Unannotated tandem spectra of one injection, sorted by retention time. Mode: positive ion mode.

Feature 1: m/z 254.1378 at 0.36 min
77.032 (3), 91.050 (4), 107.044 (10), 115.047 (7), 117.063 (27), 119.078 (5), 145.092 (44), 155.077 (5), 163.065 (46), 173.085 (13), 191.095 (83), 194.037 (3), 194.076 (7), 219.060 (3), 219.089 (100), 236.116 (4), 237.043 (3), 237.071 (3), 237.097 (9), 237.118 (4), 237.156 (3)

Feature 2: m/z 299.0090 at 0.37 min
130.939 (8), 135.002 (100), 149.017 (5), 180.890 (4), 186.998 (4), 217.006 (17), 217.082 (7), 238.937 (3), 238.994 (4), 299.011 (40)

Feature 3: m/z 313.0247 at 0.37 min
62.983 (3), 104.992 (4), 149.018 (100), 231.020 (21), 231.061 (4), 231.095 (3), 252.980 (3), 313.025 (31)

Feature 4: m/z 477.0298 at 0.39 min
133.088 (2), 144.989 (3), 149.018 (39), 164.920 (8), 177.110 (11), 187.031 (3), 226.988 (27), 231.015 (3), 231.026 (22), 231.095 (30), 252.983 (7), 313.020 (100), 459.268 (7), 477.036 (57)

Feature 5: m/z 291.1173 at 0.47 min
119.088 (11), 121.104 (22), 144.932 (48), 178.088 (100), 213.105 (58), 231.063 (76), 231.086 (23), 250.134 (47)

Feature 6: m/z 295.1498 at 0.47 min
69.038 (6), 88.025 (5), 123.040 (11), 129.056 (6), 162.045 (26), 193.065 (39), 195.029 (3), 209.088 (14), 221.115 (5), 231.089 (7), 235.140 (19), 237.079 (7), 239.128 (8), 253.086 (15), 259.071 (8), 277.163 (8), 295.154 (100)

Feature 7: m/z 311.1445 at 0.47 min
55.056 (5), 88.115 (4), 153.058 (4), 191.102 (6), 209.116 (49), 237.122 (17), 237.148 (7), 238.131 (3), 251.103 (16), 251.126 (11), 293.216 (15), 311.144 (100)

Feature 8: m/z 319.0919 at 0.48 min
59.064 (3), 148.098 (1), 237.149 (2), 319.093 (100)

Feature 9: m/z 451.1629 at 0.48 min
155.077 (2), 175.014 (1), 175.025 (2), 195.034 (3), 195.045 (1), 331.121 (16), 331.156 (2), 347.068 (5), 377.096 (9), 387.198 (4), 391.071 (4), 395.094 (11), 395.118 (10), 408.987 (3), 433.200 (10), 434.199 (20), 434.214 (12), 451.163 (100)

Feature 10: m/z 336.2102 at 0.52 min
115.077 (30), 133.065 (88), 162.089 (12), 169.086 (36), 187.099 (38), 195.123 (39), 277.138 (47), 318.132 (33), 319.146 (100), 319.165 (33), 319.234 (50)

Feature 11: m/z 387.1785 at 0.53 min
77.042 (5), 93.072 (3), 98.979 (2), 103.051 (2), 105.070 (100), 119.050 (8), 119.083 (8), 121.067 (13), 129.053 (3), 131.087 (5), 165.063 (4), 235.107 (3), 263.087 (7), 267.130 (5), 269.109 (8), 281.101 (4), 324.200 (4), 327.067 (6), 327.091 (59), 345.092 (23), 352.208 (6), 370.212 (2), 387.176 (95)

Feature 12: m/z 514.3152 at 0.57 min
55.057 (1), 83.091 (2), 100.112 (16), 119.084 (6), 124.991 (1), 135.077 (2), 281.134 (1), 281.152 (1), 295.118 (1), 379.089 (1), 415.211 (13), 454.156 (1), 454.185 (1), 472.175 (1), 514.315 (100)

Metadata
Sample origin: Homo sapiens
Run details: time: visit 4; clinical group: metabolic syndrome; material: plasma
Dataset: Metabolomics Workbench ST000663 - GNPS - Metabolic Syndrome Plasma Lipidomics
